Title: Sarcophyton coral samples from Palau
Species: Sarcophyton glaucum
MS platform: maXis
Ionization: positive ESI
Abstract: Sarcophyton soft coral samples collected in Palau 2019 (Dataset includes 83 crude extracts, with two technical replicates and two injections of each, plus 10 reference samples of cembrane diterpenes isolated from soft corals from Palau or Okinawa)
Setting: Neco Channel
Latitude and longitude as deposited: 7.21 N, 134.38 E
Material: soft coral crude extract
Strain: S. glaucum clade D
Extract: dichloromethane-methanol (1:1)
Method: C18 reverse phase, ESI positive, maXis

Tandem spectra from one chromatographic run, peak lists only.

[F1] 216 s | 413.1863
# Ion m/z	Relative
353.1624	1.00
354.1672	0.19
355.1784	0.50
356.1810	0.10
371.1711	0.07
373.1891	0.12
413.1886	0.17

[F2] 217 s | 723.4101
# Ion m/z	Relative
355.1781	0.54
357.1937	0.80
358.1968	0.19
371.1740	0.20
373.1891	1.00
374.1923	0.23
387.2058	0.82
388.2090	0.24
389.1859	0.32
401.2217	0.30

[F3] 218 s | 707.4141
# Ion m/z	Relative
355.1781	0.20
357.1937	1.00
358.1975	0.22
359.2054	0.07
371.1734	0.11
373.1890	0.30
374.1928	0.07
375.2052	0.04
375.2398	0.06
387.2057	0.04

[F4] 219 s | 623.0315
# Ion m/z	Relative
393.9624	0.16
413.9703	0.11
415.9666	0.12
455.9819	0.19
475.9884	0.17
477.9854	0.32
540.0027	0.84
541.0082	0.10
558.0146	0.27
623.0311	1.00

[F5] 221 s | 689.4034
# Ion m/z	Relative
355.1783	0.66
356.1811	0.14
357.1938	1.00
358.1973	0.21
359.2086	0.09

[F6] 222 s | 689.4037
# Ion m/z	Relative
355.1780	1.00
356.1813	0.21
357.1931	0.40
358.1970	0.09

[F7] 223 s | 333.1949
# Ion m/z	Relative
105.0378	0.89
107.0534	0.85
119.0554	1.00
131.0569	0.98
135.0533	0.82
145.0744	0.88
149.0702	0.80
157.0761	0.94
159.0913	0.98
161.0710	0.90

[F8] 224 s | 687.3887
# Ion m/z	Relative
311.1495	0.12
355.1783	1.00
356.1816	0.22
357.1935	0.60
358.1976	0.09

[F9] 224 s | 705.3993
# Ion m/z	Relative
326.1742	0.05
355.1784	0.55
356.1821	0.13
357.1924	0.07
373.1897	1.00
374.1930	0.22

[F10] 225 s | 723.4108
# Ion m/z	Relative
174.0412	0.05
326.1737	0.07
355.1782	0.57
356.1818	0.14
357.1918	0.06
373.1895	1.00
374.1927	0.22
375.1977	0.04

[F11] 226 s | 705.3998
# Ion m/z	Relative
326.1736	0.04
355.1783	0.69
356.1820	0.15
357.1934	0.24
358.1972	0.05
371.1731	0.05
373.1896	1.00
374.1930	0.21

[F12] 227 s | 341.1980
# Ion m/z	Relative
105.0374	0.06
109.0687	0.07
130.9735	0.06
131.0579	0.07
143.0587	0.09
145.0749	0.07
149.0716	0.06
157.0754	0.07
339.1828	0.26
341.1970	1.00

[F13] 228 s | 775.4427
# Ion m/z	Relative
339.1823	1.00
340.1859	0.22
399.2065	0.35
400.2102	0.09

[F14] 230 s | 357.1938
# Ion m/z	Relative
133.0733	0.04
161.0713	0.07
355.1774	1.00
357.1923	0.45

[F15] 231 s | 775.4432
# Ion m/z	Relative
339.1823	1.00
340.1858	0.23
399.2065	0.92
400.2098	0.24
401.2122	0.04

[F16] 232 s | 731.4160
# Ion m/z	Relative
339.1825	0.21
340.1862	0.05
399.2067	1.00
400.2102	0.27
401.2132	0.04

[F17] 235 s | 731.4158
# Ion m/z	Relative
339.1827	0.21
340.1860	0.05
355.1785	0.05
387.2060	0.26
399.2063	1.00
400.2102	0.23
401.2171	0.07
403.2015	0.08

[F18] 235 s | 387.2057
# Ion m/z	Relative
124.9915	0.21
285.1679	0.75
286.1721	0.11
327.1812	0.03
387.2053	1.00

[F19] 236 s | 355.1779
# Ion m/z	Relative
81.0349	0.02
93.0359	0.02
105.0380	0.02
119.0556	0.02
131.0575	0.04
133.0733	0.03
145.0737	0.03
149.0704	0.03
161.0719	0.03
355.1773	1.00

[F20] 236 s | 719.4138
# Ion m/z	Relative
285.1683	0.16
355.1786	0.06
357.1934	0.07
387.2060	1.00
388.2094	0.24

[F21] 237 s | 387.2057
# Ion m/z	Relative
124.9917	0.22
285.1684	0.74
286.1710	0.11
327.1827	0.04
387.2060	1.00

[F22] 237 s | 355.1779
# Ion m/z	Relative
95.0160	0.02
105.0378	0.02
131.0556	0.02
147.0892	0.02
149.0690	0.02
161.0702	0.03
175.0899	0.02
183.0952	0.02
353.1618	0.03
355.1777	1.00

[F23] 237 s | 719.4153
# Ion m/z	Relative
285.1687	0.18
355.1782	0.19
357.1935	0.22
359.2097	0.09
385.1898	0.06
387.2061	1.00
388.2096	0.23
389.1889	0.04
389.2148	0.05
399.2066	0.12

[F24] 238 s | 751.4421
# Ion m/z	Relative
355.1777	0.28
357.1935	0.30
373.1901	0.27
387.2061	1.00
388.2073	0.32
399.2065	0.33
401.2198	0.23
415.2012	0.21
416.2059	0.12
417.2175	0.34

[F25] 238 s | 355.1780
# Ion m/z	Relative
95.0138	0.02
107.0542	0.02
119.0550	0.03
131.0563	0.02
145.0743	0.04
149.0698	0.03
157.0752	0.03
161.0697	0.02
353.1632	0.04
355.1779	1.00

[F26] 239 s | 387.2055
# Ion m/z	Relative
124.9912	0.16
133.0730	0.05
285.1675	0.53
286.1739	0.06
287.1099	0.19
315.1453	0.07
327.1815	0.06
355.1772	0.11
385.1898	0.11
387.2057	1.00

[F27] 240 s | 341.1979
# Ion m/z	Relative
95.0531	0.04
107.0542	0.05
145.0742	0.08
159.0900	0.06
173.0740	0.03
173.1070	0.04
185.1101	0.07
197.1111	0.04
339.1820	0.46
341.1972	1.00

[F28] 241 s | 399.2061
# Ion m/z	Relative
119.0540	0.05
145.0742	0.06
337.1674	0.16
339.1815	1.00
340.1862	0.13
341.1983	0.62
355.1777	0.11
356.1830	0.07
397.1914	0.06
399.2054	0.48

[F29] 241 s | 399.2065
# Ion m/z	Relative
95.0162	0.04
109.0337	0.05
161.0706	0.05
339.1823	1.00
340.1847	0.16
341.1955	0.10
399.2061	0.21

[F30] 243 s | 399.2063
# Ion m/z	Relative
95.0154	0.06
161.0714	0.04
339.1822	1.00
340.1855	0.18
399.2061	0.12

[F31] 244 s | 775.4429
# Ion m/z	Relative
339.1827	0.61
340.1858	0.14
399.2065	1.00
400.2100	0.26

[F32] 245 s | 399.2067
# Ion m/z	Relative
95.0156	0.05
161.0715	0.04
339.1821	1.00
340.1861	0.16
399.2080	0.14

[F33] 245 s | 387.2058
# Ion m/z	Relative
124.9912	0.20
285.1680	0.91
286.1714	0.13
387.2058	1.00

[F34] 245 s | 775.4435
# Ion m/z	Relative
339.1823	0.32
340.1839	0.06
357.1960	0.06
371.1728	0.05
387.2057	0.19
398.2336	1.00
399.2068	0.54
400.2100	0.08
413.1844	0.06
415.2011	0.17

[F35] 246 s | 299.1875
# Ion m/z	Relative
105.0378	0.82
107.0539	0.61
119.0556	1.00
131.0572	0.74
133.0728	0.79
145.0746	0.98
157.0751	0.83
159.0910	0.62
161.0714	0.75
175.0890	0.69

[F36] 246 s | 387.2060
# Ion m/z	Relative
124.9916	0.24
285.1686	0.87
286.1719	0.10
387.2056	1.00

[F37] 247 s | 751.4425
# Ion m/z	Relative
285.1685	0.17
387.2060	1.00
388.2097	0.24
389.2144	0.04

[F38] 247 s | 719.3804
# Ion m/z	Relative
202.0391	0.16
311.1490	0.33
339.1460	0.27
353.1624	0.19
354.1697	0.43
357.1936	1.00
358.1976	0.19
371.1736	0.95
372.1774	0.24
387.2062	0.32

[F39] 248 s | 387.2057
# Ion m/z	Relative
124.9916	0.15
285.1683	0.42
286.1728	0.05
385.1909	0.02
387.2058	1.00

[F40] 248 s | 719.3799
# Ion m/z	Relative
285.1684	0.09
355.1775	0.05
357.1939	0.11
371.1743	0.04
385.1898	0.04
387.2060	1.00
388.2094	0.24

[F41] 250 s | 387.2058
# Ion m/z	Relative
124.9916	0.17
285.1683	0.47
286.1713	0.06
357.1950	0.02
385.1900	0.12
387.2055	1.00

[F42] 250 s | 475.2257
# Ion m/z	Relative
125.0673	0.06
195.0415	0.18
303.1439	0.12
355.1784	0.06
359.1741	0.40
360.1776	0.10
371.2097	0.06
415.2019	0.34
416.2057	0.10
475.2258	1.00

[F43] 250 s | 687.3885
# Ion m/z	Relative
339.1829	0.08
340.1898	0.07
341.1980	0.17
343.2138	0.07
355.1780	1.00
356.1816	0.22
357.1933	0.34
358.1970	0.06
359.2086	0.06
387.2076	0.07

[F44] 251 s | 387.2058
# Ion m/z	Relative
124.9916	0.18
285.1682	0.54
286.1717	0.09
385.1911	0.06
387.2062	1.00

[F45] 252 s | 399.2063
# Ion m/z	Relative
105.0378	0.07
109.0329	0.07
121.0726	0.07
339.1800	0.30
340.1887	0.08
341.1964	0.13
355.1734	0.10
357.1965	0.09
397.1841	0.07
399.2065	1.00

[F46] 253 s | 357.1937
# Ion m/z	Relative
105.0386	0.10
121.0711	0.06
160.0605	0.10
161.0708	0.05
175.0880	0.11
217.1015	0.07
229.1001	0.09
325.1635	0.16
355.1777	0.44
357.1935	1.00

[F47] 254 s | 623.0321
# Ion m/z	Relative
393.9632	0.17
413.9692	0.10
415.9661	0.10
455.9810	0.15
475.9890	0.19
477.9855	0.28
540.0037	0.85
541.0051	0.10
558.0141	0.27
623.0322	1.00

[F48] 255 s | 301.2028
# Ion m/z	Relative
105.0379	0.88
107.0543	0.76
119.0553	0.66
131.0566	0.72
133.0727	0.72
145.0750	1.00
149.0698	0.70
157.0754	0.72
161.0712	0.79
175.0888	0.80

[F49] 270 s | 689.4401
# Ion m/z	Relative
341.1980	1.00
342.2015	0.22
371.2102	0.80
372.2137	0.20
373.2223	0.06

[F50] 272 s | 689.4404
# Ion m/z	Relative
341.1980	1.00
342.2014	0.22
369.1946	0.07
371.2102	0.72
372.2138	0.17
373.2229	0.06

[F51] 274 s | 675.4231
# Ion m/z	Relative
341.1980	1.00
342.2011	0.23
343.2129	0.10
355.1786	0.16
357.1937	0.59
358.1969	0.13
359.2074	0.07

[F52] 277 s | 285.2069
# Ion m/z	Relative
93.0355	0.67
105.0376	0.72
107.0535	0.67
119.0559	1.00
133.0724	0.58
145.0742	0.87
159.0907	0.70
161.0717	0.54
171.0936	0.69
185.1106	0.57

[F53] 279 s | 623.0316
# Ion m/z	Relative
393.9614	0.17
413.9690	0.12
415.9666	0.11
455.9822	0.14
475.9890	0.16
477.9855	0.28
540.0034	0.77
541.0078	0.09
558.0151	0.28
623.0316	1.00

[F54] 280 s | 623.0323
# Ion m/z	Relative
331.9423	0.08
393.9622	0.15
415.9649	0.08
455.9809	0.15
475.9890	0.17
477.9845	0.27
540.0045	0.77
541.0067	0.09
558.0147	0.23
623.0322	1.00

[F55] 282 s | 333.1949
# Ion m/z	Relative
137.0682	0.11
149.0696	0.15
165.0667	1.00
166.0702	0.10
177.0681	0.13
189.0690	0.13
191.0853	0.07
203.0860	0.34
205.1015	0.08
283.1555	0.08

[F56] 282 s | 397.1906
# Ion m/z	Relative
107.0539	0.07
119.0545	0.04
131.0569	0.05
133.0729	0.04
135.0877	0.04
177.0693	0.10
337.1665	0.15
339.1841	0.04
363.1469	0.05
397.1912	1.00

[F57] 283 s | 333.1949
# Ion m/z	Relative
137.0687	0.11
149.0697	0.16
165.0665	1.00
166.0704	0.10
175.0886	0.06
177.0680	0.11
189.0691	0.12
203.0860	0.31
205.1018	0.08
283.1555	0.07

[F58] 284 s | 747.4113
# Ion m/z	Relative
373.1900	1.00
374.1921	0.21
383.2120	0.12
385.1903	0.09
385.2248	0.07
387.2045	0.04
387.2418	0.04
397.1903	0.16
398.1949	0.04
399.2072	0.09

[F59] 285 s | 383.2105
# Ion m/z	Relative
105.0380	0.10
107.0536	0.09
121.0719	0.14
135.0891	0.11
283.1518	0.18
323.1841	0.16
325.1997	0.11
340.1833	0.13
341.1937	0.13
383.2124	1.00

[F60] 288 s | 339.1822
# Ion m/z	Relative
81.0331	0.01
95.0546	0.01
109.0699	0.01
111.0466	0.01
133.0711	0.01
147.0924	0.01
157.0755	0.01
159.0927	0.01
161.0704	0.01
339.1825	1.00

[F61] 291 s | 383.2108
# Ion m/z	Relative
95.0151	0.09
107.0550	0.08
119.0560	0.08
121.0713	0.14
161.0719	0.10
323.1866	1.00
324.1901	0.15
339.1825	0.24
340.1855	0.33
383.2087	0.10

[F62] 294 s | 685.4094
# Ion m/z	Relative
341.1982	0.05
369.1944	1.00
370.1978	0.21
373.2258	0.15

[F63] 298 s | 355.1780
# Ion m/z	Relative
107.0519	0.12
119.0566	0.14
123.0497	0.10
143.0602	0.12
145.0746	0.12
157.0748	0.11
163.0868	0.10
181.0828	0.10
183.0917	0.10
355.1765	1.00

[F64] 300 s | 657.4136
# Ion m/z	Relative
339.1823	0.40
340.1858	0.09
341.1975	1.00
342.2011	0.22
343.2129	0.18
357.1932	0.06
369.1942	0.04

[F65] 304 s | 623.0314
# Ion m/z	Relative
393.9626	0.15
413.9684	0.11
415.9641	0.09
455.9830	0.14
475.9882	0.14
477.9843	0.29
540.0035	0.74
541.0064	0.10
558.0152	0.25
623.0319	1.00

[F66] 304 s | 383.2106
# Ion m/z	Relative
105.0382	0.05
121.0715	0.04
133.0726	0.04
145.0746	0.05
147.0903	0.04
149.0694	0.04
157.0751	0.04
323.1874	0.04
341.1969	0.04
383.2108	1.00

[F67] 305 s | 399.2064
# Ion m/z	Relative
119.0555	0.06
121.0707	0.04
133.0716	0.03
161.0708	0.06
165.0677	0.04
337.1659	0.05
339.1821	0.49
340.1860	0.08
341.1968	0.09
399.2058	1.00

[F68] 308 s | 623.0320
# Ion m/z	Relative
393.9637	0.17
413.9693	0.10
415.9654	0.09
455.9820	0.13
475.9889	0.18
477.9845	0.32
540.0032	0.82
541.0071	0.10
558.0144	0.24
623.0317	1.00

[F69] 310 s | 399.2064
# Ion m/z	Relative
70.0279	0.22
115.0558	1.00
116.0402	0.14
119.0550	0.09
157.0751	0.12
339.1817	0.14
340.1906	0.09
341.2006	0.18
380.3059	0.09
399.2061	0.68

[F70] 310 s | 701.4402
# Ion m/z	Relative
323.1862	0.12
341.1979	0.26
342.2011	0.06
383.2105	1.00
384.2139	0.28
385.2189	0.04

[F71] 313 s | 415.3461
# Ion m/z	Relative
70.0269	0.16
115.0560	1.00
116.0402	0.34
133.0695	0.08
141.0391	0.06
361.3108	0.06
379.3218	0.10
380.3080	0.09
397.3346	0.09
398.3189	0.10

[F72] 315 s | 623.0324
# Ion m/z	Relative
331.9429	0.08
393.9618	0.18
413.9696	0.11
415.9663	0.11
455.9821	0.13
475.9903	0.21
477.9855	0.31
540.0040	0.84
558.0152	0.29
623.0325	1.00

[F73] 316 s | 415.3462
# Ion m/z	Relative
70.0270	0.16
115.0557	1.00
116.0398	0.46
119.0556	0.06
133.0705	0.12
141.0397	0.08
379.3236	0.08
380.3058	0.08
397.3339	0.06
398.3183	0.09

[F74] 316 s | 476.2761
# Ion m/z	Relative
218.1327	0.16
352.2519	0.59
353.2547	0.15
385.1921	0.08
412.2760	0.25
413.2796	0.06
416.2527	1.00
417.2575	0.24
418.2512	0.07
476.2760	0.26

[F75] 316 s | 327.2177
# Ion m/z	Relative
107.0530	0.05
119.0555	0.12
161.0340	0.05
173.0740	0.06
175.0534	0.23
191.0484	0.05
203.0497	0.22
204.0560	0.05
251.0289	0.05
327.2179	1.00

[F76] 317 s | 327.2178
# Ion m/z	Relative
105.0372	0.06
119.0550	0.08
133.0733	0.05
147.0538	0.07
161.1065	0.05
173.0715	0.05
175.0518	0.29
203.0496	0.24
204.0561	0.10
327.2178	1.00

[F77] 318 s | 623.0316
# Ion m/z	Relative
393.9631	0.15
413.9692	0.11
415.9658	0.10
455.9824	0.13
475.9881	0.16
477.9854	0.32
540.0039	0.85
541.0062	0.09
558.0131	0.28
623.0317	1.00

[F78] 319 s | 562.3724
# Ion m/z	Relative
104.0748	0.63
105.0786	0.04
132.0733	0.26
178.0845	0.07
562.3720	1.00

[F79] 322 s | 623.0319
# Ion m/z	Relative
331.9428	0.09
393.9626	0.17
415.9652	0.10
455.9828	0.15
475.9893	0.14
477.9851	0.31
540.0037	0.73
541.0056	0.10
558.0160	0.25
623.0313	1.00

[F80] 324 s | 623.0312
# Ion m/z	Relative
393.9612	0.15
413.9691	0.10
415.9665	0.11
455.9814	0.14
475.9880	0.15
477.9847	0.30
540.0034	0.80
541.0079	0.10
558.0157	0.25
623.0311	1.00

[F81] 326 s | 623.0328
# Ion m/z	Relative
393.9630	0.15
413.9688	0.10
415.9656	0.11
455.9823	0.14
475.9908	0.18
477.9844	0.31
540.0043	0.79
541.0052	0.09
558.0141	0.21
623.0312	1.00

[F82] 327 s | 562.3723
# Ion m/z	Relative
104.0747	0.62
105.0783	0.04
132.0738	0.23
434.2336	0.03
562.3721	1.00

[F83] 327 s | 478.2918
# Ion m/z	Relative
136.0451	0.05
146.9818	0.09
218.1325	0.14
354.2666	0.74
355.2695	0.20
403.2431	0.24
404.2503	0.15
416.2507	0.05
434.2347	0.05
478.2911	1.00

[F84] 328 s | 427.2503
# Ion m/z	Relative
111.0131	0.03
272.1110	0.05
288.1429	0.24
289.1461	0.04
367.1810	0.01
369.2310	0.01
395.2227	0.03
396.2252	0.01
406.3030	0.01
427.2506	1.00

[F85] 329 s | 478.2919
# Ion m/z	Relative
218.1336	0.16
352.2521	0.27
354.2671	0.77
355.2695	0.27
403.2453	0.20
416.2531	0.42
417.2545	0.14
418.2657	0.27
476.2744	0.24
478.2906	1.00

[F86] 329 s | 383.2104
# Ion m/z	Relative
121.0707	0.09
131.0581	0.07
133.0739	0.08
143.0586	0.06
157.0767	0.07
161.0719	0.09
323.1863	0.77
324.1907	0.08
325.2003	0.10
383.2105	1.00

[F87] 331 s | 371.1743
# Ion m/z	Relative
105.0406	0.04
107.0531	0.05
109.0688	0.04
131.0586	0.05
143.0582	0.07
157.0747	0.05
161.0722	0.05
299.1506	0.06
369.1946	1.00
371.1726	0.76

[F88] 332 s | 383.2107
# Ion m/z	Relative
119.0547	0.26
133.0741	0.22
145.0745	0.15
157.0760	0.17
161.0728	0.22
323.1859	0.91
339.1821	0.52
340.1855	0.86
341.1931	0.21
383.2104	1.00

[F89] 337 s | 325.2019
# Ion m/z	Relative
105.0374	0.07
119.0555	0.08
121.0714	0.08
159.0081	0.07
161.0472	0.09
171.0696	0.12
172.0759	0.10
180.0755	0.42
189.0818	0.22
325.2019	1.00

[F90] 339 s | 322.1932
# Ion m/z	Relative
105.0378	0.08
107.0544	0.07
121.0712	0.08
145.0742	0.07
161.0473	0.13
170.0552	0.07
171.0693	0.22
180.0757	1.00
189.0819	0.59
322.1934	0.27

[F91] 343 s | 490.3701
# Ion m/z	Relative
104.0747	0.66
105.0778	0.04
132.0734	0.22
490.3694	1.00

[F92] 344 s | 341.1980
# Ion m/z	Relative
93.0367	0.13
107.0541	0.16
121.0698	0.15
131.0566	0.16
145.0740	0.20
157.0744	0.14
159.0924	0.14
177.1403	0.29
285.2087	0.22
341.1978	1.00

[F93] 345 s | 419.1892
# Ion m/z	Relative
105.0384	0.11
119.0552	0.10
156.0101	0.10
161.0712	0.15
175.0885	0.12
323.1860	0.63
324.1900	0.14
383.2103	1.00
384.2141	0.19
419.1897	0.29

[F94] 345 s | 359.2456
# Ion m/z	Relative
105.0377	0.12
133.0730	0.08
149.0705	0.13
161.0717	0.10
339.1827	1.00
340.1854	0.17
341.1670	0.11
357.1936	0.16
357.2313	0.09
359.2441	1.00

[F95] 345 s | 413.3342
# Ion m/z	Relative
133.0734	0.49
145.0748	0.37
149.1046	0.39
159.0916	0.51
173.1093	0.38
215.1591	0.42
283.2280	1.00
284.2293	0.40
351.1813	0.38
411.2047	0.49

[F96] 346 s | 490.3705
# Ion m/z	Relative
95.0518	0.17
104.0749	0.51
109.0688	0.14
132.0737	0.24
239.2196	0.27
313.2621	0.72
432.2493	0.51
433.2491	0.12
488.2717	0.20
490.3703	1.00

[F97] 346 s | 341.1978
# Ion m/z	Relative
93.0373	0.11
105.0382	0.11
109.0692	0.09
119.0554	0.14
145.0740	0.11
157.0763	0.12
159.0906	0.10
169.0774	0.13
171.0916	0.10
341.1977	1.00

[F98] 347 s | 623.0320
# Ion m/z	Relative
154.9850	0.19
252.9710	0.15
393.9632	0.17
415.9655	0.10
455.9836	0.12
475.9890	0.16
477.9835	0.27
540.0036	0.77
558.0151	0.23
623.0323	1.00

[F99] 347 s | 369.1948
# Ion m/z	Relative
93.0362	0.05
107.0553	0.05
109.0344	0.05
121.0691	0.06
131.0571	0.05
145.0745	0.05
151.0865	0.05
180.0757	0.05
367.2134	0.04
369.1942	1.00

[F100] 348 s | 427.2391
# Ion m/z	Relative
105.0386	0.09
133.0738	0.11
145.0732	0.09
161.1082	0.11
307.1912	0.63
308.1951	0.14
367.2144	1.00
368.2183	0.24
369.2249	0.09
427.2376	0.36
